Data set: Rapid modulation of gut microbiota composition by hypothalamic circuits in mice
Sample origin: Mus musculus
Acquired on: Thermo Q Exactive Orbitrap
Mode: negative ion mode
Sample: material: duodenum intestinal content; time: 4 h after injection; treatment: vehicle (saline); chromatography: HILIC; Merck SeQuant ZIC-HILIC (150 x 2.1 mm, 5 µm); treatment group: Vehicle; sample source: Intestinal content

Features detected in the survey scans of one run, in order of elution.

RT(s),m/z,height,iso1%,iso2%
967,188.9339,3.2e4,-,-
971,226.0697,5.2e5,-,-
971,222.0501,4.2e5,-,-
971,162.0712,1.3e5,-,-
971,137.0368,1.1e5,-,-
971,248.0512,1.0e5,-,-
971,231.0613,1.0e5,-,-
971,290.0371,6.5e4,-,-
971,253.9871,6.4e4,-,-
971,162.0779,5.3e4,-,-
971,88.0046,5.3e4,-,-
971,153.0317,3.9e4,-,-
971,450.2859,3.7e4,-,-
971,182.9230,2.7e4,-,-
974,212.0215,1.1e5,-,-
974,126.0322,1.1e5,-,-
974,228.9827,7.7e4,-,-
974,192.0674,6.9e4,-,-
974,130.0407,4.9e4,-,-
974,215.1403,4.4e4,-,-
974,178.0521,4.2e4,-,-
974,112.0417,3.7e4,-,-
974,217.1199,3.7e4,-,-
977,105.0205,5.8e5,-,-
977,68.9958,3.4e5,-,-
977,144.0314,2.6e5,-,-
977,142.0521,2.4e5,-,-
977,102.0206,2.4e5,-,-
977,159.0674,5.3e4,-,-
977,139.0049,3.9e4,-,-
977,91.0976,3.9e4,-,-
977,173.0830,2.9e4,-,-
977,346.0562,2.5e4,-,-
977,199.1096,2.2e4,-,-
980,90.9809,4.1e5,-,-
980,182.9811,1.1e5,-,-
980,136.8642,7.1e4,-,-
980,304.2365,4.9e4,-,-
980,69.0095,4.6e4,-,-
980,84.9913,4.4e4,-,-
980,222.0271,2.6e4,-,-
983,91.0285,2.7e5,-,-
983,229.9376,5.3e4,-,-
987,345.2146,1.5e5,-,-
987,96.0100,6.2e4,-,-
987,299.0962,5.3e4,-,-
987,143.0361,3.9e4,-,-
987,666.1635,3.6e4,-,-
990,533.1044,4.0e5,17,-
990,219.1103,3.6e5,-,-
990,241.0920,3.3e5,-,-
990,131.0838,2.3e5,-,-
990,183.1134,1.8e5,-,-
990,236.1003,1.8e5,-,-
990,258.0815,8.4e4,-,-
990,113.0258,6.4e4,-,-
990,309.0792,6.0e4,-,-
990,158.0470,3.5e4,-,-
990,271.2278,2.5e4,-,-
993,181.0378,8.0e4,-,-
993,276.1385,3.8e4,-,-
993,134.0506,3.4e4,-,-
993,165.0760,3.3e4,-,-
996,82.9466,3.9e4,-,-
996,140.0131,3.6e4,-,-
996,297.2438,3.0e4,-,-
999,90.9818,3.0e5,-,-
999,228.9991,1.8e5,-,-
999,168.0789,9.4e4,-,-
999,185.0132,5.3e4,-,-
999,146.9245,3.9e4,-,-
999,274.0231,2.3e4,-,-
1003,255.1097,3.9e5,-,-
1003,272.1726,5.4e4,-,-
1003,84.9437,3.7e4,-,-
1003,180.9007,3.5e4,-,-
1006,187.8618,4.0e5,-,-
1006,225.0999,3.8e5,-,-
1006,68.9958,3.7e5,-,-
1006,160.8431,3.5e5,-,-
1006,189.8588,3.1e5,-,-
1006,288.0947,1.7e5,-,-
1006,214.8805,1.3e5,-,-
1006,127.0527,4.3e4,-,-
1006,134.0009,3.7e4,-,-
1006,152.9972,3.3e4,-,-
1009,568.3102,2.1e5,-,-
1009,467.3016,4.0e4,-,-
1009,114.9911,3.9e4,-,-
1009,233.9305,3.1e4,-,-
1012,283.1048,5.3e4,-,-
1012,310.9317,4.5e4,-,-
1012,84.0097,3.3e4,-,-
1016,182.9976,1.2e5,-,-
1016,340.1629,6.1e4,-,-
1016,173.0577,4.1e4,-,-
1016,121.0055,3.2e4,-,-
1016,165.0569,3.0e4,-,-
1019,91.0274,4.1e5,-,-
1019,235.9539,3.2e5,-,-
1019,90.9942,1.6e5,-,-
1019,145.0995,1.4e5,-,-
1019,274.1772,6.1e4,-,-
1019,255.0098,4.6e4,-,-
1019,73.0297,4.3e4,-,-
1019,190.0550,4.1e4,-,-
1019,236.9535,4.0e4,-,-
1019,146.0836,3.6e4,-,-
1019,210.9321,3.1e4,-,-
1019,127.0051,3.1e4,-,-
1019,180.0164,2.8e4,-,-
1022,90.9808,4.1e5,-,-
1022,244.1668,1.4e5,-,-
1022,117.0571,6.7e4,-,-
1022,94.9726,4.1e4,-,-
1022,325.2387,3.8e4,-,-
1025,141.0319,5.2e4,-,-
1025,146.0665,4.7e4,-,-
1025,168.0441,4.3e4,-,-
1025,82.9466,3.2e4,-,-
1025,176.0394,3.2e4,-,-
1028,91.0276,3.6e5,-,-
1028,225.0999,3.5e5,-,-
1028,217.9923,5.9e4,-,-
1028,190.0190,2.8e4,-,-
1032,255.1100,7.7e5,-,-
1032,172.9588,8.4e4,-,-
1032,142.9830,5.7e4,-,-
1032,252.0548,5.0e4,-,-
1032,277.1225,3.3e4,-,-
1035,221.9035,3.8e4,-,-
1035,177.0415,3.8e4,-,-
1035,84.0097,3.1e4,-,-
1038,304.2361,3.0e4,-,-
1041,453.2860,6.8e4,-,-
1041,255.2329,3.2e4,-,-
1041,144.0428,2.7e4,-,-
1041,281.2484,2.7e4,-,-
1044,68.9958,3.8e5,-,-
1044,116.0367,2.5e5,-,-
1044,313.2386,1.4e5,-,-
1044,164.9581,8.5e4,-,-
1044,213.1250,5.3e4,-,-
1044,129.0328,5.2e4,-,-
1044,185.0575,5.0e4,-,-
1044,199.1097,4.7e4,-,-
1044,222.0271,4.3e4,-,-
1044,229.1558,3.9e4,-,-
1044,237.9504,3.5e4,-,-
1044,135.0519,3.1e4,-,-
1044,178.0521,3.0e4,-,-
1048,75.0090,5.0e5,-,-
1048,181.9387,9.5e4,-,-
1048,229.0050,9.1e4,-,-
1048,144.9930,4.2e4,-,-
1048,269.0879,3.2e4,-,-
1048,143.0725,3.0e4,-,-
1048,191.9311,3.0e4,-,-
1051,209.0673,5.9e5,-,-
1051,88.0411,5.5e5,-,-
1051,148.0449,5.5e5,-,-
1051,195.0518,5.1e5,-,-
1051,116.0730,4.0e5,-,-
1051,90.9822,2.8e5,-,-
1051,114.0573,1.5e5,-,-
1051,74.0249,1.5e5,-,-
1051,154.0587,1.1e5,-,-
1051,239.0777,5.8e4,-,-
1051,115.0161,4.9e4,-,-
1051,450.2862,4.7e4,-,-
1051,73.9707,4.5e4,-,-
1051,181.0727,4.1e4,-,-
1051,346.0563,3.3e4,-,-
1051,135.0463,3.1e4,-,-
1051,183.0559,2.4e4,-,-
1054,282.1205,2.1e5,-,-
1054,147.0311,7.5e4,-,-
1054,103.0048,4.8e4,-,-
1054,226.9966,3.3e4,-,-
1060,211.0843,2.0e5,-,-
1060,268.1048,1.4e5,-,-
1064,91.0741,3.3e4,-,-
1067,90.9811,4.3e5,-,-
1067,241.0945,3.4e5,-,-
1067,63.9925,6.7e4,-,-
1067,146.9245,3.8e4,-,-
1067,162.9835,3.6e4,-,-
1067,171.1035,3.3e4,-,-
1070,91.0168,8.6e4,-,-
1073,182.9976,1.2e5,-,-
1073,182.9785,3.8e4,-,-
1077,243.0625,5.2e4,-,-
1077,342.1416,3.6e4,-,-
1077,127.0526,3.4e4,-,-
1080,121.0307,1.9e5,-,-
1080,159.9731,8.8e4,-,-
1080,116.0730,5.5e4,-,-
1080,226.0654,5.2e4,-,-
1080,163.8741,5.0e4,-,-
1083,248.9220,2.0e5,-,-
